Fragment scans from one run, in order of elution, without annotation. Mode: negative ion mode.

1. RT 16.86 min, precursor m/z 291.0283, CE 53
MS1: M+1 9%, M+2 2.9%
```
201.033 <999>
194.946 <435>
145.099 <994>
102.950 <507>
91.975 <605>
87.926 <832>
```

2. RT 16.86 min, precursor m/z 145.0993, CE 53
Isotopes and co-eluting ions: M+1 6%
```
136.490 <938>
89.819 <893>
83.725 <891>
75.209 <999>
69.152 <817>
69.091 <848>
52.076 <762>
50.983 <771>
```

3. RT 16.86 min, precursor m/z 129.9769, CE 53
```
61.988 <999>
```

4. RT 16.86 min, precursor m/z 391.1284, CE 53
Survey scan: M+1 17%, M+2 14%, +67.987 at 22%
```
391.128 <999>
91.975 <519>
69.971 <280>
64.996 <275>
```

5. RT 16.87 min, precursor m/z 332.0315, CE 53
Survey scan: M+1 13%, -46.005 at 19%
```
313.244 <549>
295.562 <549>
204.818 <548>
171.257 <599>
109.561 <623>
91.975 <999>
77.583 <560>
77.342 <609>
67.513 <489>
65.509 <490>
58.712 <447>
52.518 <450>
```

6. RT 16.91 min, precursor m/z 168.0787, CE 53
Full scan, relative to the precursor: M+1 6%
```
168.079 <999>
151.053 <477>
91.976 <215>
72.009 <215>
61.980 <155>
```

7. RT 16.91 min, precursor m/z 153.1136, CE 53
```
153.114 <999>
129.207 <185>
69.886 <170>
60.130 <186>
59.748 <169>
57.027 <198>
53.242 <160>
52.484 <165>
50.238 <147>
```

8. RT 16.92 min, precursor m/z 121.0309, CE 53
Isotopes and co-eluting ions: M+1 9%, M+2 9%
```
121.031 <999>
93.502 <164>
77.358 <159>
74.590 <201>
58.050 <156>
```

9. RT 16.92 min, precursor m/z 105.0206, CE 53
```
105.020 <999>
73.916 <956>
67.994 <889>
56.982 <915>
```

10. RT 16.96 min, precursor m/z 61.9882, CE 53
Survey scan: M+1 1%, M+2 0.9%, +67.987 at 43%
```
61.988 <999>
```

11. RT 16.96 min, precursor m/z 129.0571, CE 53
```
88.689 <361>
84.944 <999>
65.271 <351>
59.486 <324>
```

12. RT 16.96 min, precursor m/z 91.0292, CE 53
```
91.030 <999>
64.364 <176>
58.757 <188>
51.515 <201>
50.570 <233>
```

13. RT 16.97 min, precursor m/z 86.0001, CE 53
```
86.000 <999>
83.141 <317>
74.873 <333>
63.261 <319>
59.777 <255>
```

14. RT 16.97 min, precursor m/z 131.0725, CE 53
```
131.073 <784>
85.066 <999>
79.777 <694>
72.386 <645>
64.296 <583>
52.727 <524>
```

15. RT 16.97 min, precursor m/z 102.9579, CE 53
```
73.030 <798>
59.014 <999>
57.034 <648>
55.003 <258>
```

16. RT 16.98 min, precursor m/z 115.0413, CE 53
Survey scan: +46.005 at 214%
```
96.316 <877>
94.347 <999>
68.589 <826>
66.326 <865>
60.305 <922>
59.506 <902>
```

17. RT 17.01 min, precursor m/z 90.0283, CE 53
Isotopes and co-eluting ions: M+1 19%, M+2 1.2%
```
90.029 <999>
67.276 <46>
56.387 <34>
55.878 <36>
53.918 <50>
```

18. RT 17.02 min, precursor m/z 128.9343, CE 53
```
84.944 <999>
50.054 <560>
```

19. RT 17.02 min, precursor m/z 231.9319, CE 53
```
176.801 <761>
154.028 <660>
106.955 <670>
99.927 <999>
70.078 <659>
62.930 <546>
56.017 <504>
```

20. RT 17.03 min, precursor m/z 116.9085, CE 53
```
99.926 <999>
77.029 <389>
71.050 <610>
```

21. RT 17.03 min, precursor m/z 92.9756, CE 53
```
86.649 <819>
86.546 <728>
76.786 <999>
73.008 <764>
55.679 <707>
```

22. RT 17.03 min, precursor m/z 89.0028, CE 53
```
87.009 <743>
71.014 <999>
```

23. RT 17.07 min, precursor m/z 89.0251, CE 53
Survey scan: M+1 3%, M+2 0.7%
```
89.025 <999>
87.009 <19>
71.014 <26>
```

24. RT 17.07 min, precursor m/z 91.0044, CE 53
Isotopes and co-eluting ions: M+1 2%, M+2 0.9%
```
80.272 <999>
74.485 <879>
66.985 <890>
62.567 <910>
62.236 <916>
62.168 <852>
61.542 <969>
57.665 <981>
54.795 <861>
```

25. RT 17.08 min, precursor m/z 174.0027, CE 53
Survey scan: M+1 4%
```
141.433 <48>
106.221 <45>
98.920 <61>
96.104 <63>
62.253 <37>
61.988 <999>
```

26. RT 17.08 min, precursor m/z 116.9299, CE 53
```
116.930 <646>
99.927 <999>
73.030 <377>
```

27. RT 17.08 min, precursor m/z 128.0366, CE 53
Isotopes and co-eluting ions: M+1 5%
```
128.037 <999>
99.048 <574>
94.269 <461>
81.543 <490>
71.133 <439>
68.543 <464>
60.220 <384>
58.789 <422>
58.350 <399>
56.937 <412>
```

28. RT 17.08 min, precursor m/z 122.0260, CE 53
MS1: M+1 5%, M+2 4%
```
94.031 <999>
65.908 <303>
61.988 <575>
54.996 <284>
```

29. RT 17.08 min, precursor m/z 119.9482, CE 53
```
96.022 <115>
91.685 <111>
84.172 <117>
80.088 <118>
61.988 <999>
52.790 <125>
51.848 <103>
```

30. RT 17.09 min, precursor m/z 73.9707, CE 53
```
71.931 <868>
71.431 <999>
50.119 <756>
```

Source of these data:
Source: Rattus norvegicus
MS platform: Thermo Q Exactive Orbitrap
Study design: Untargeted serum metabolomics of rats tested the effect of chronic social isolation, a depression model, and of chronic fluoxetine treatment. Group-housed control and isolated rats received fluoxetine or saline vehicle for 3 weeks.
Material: serum
Treatment: vehicle (saline)
Time: 3 weeks treatment
Health: chronic social isolation (depression model)
This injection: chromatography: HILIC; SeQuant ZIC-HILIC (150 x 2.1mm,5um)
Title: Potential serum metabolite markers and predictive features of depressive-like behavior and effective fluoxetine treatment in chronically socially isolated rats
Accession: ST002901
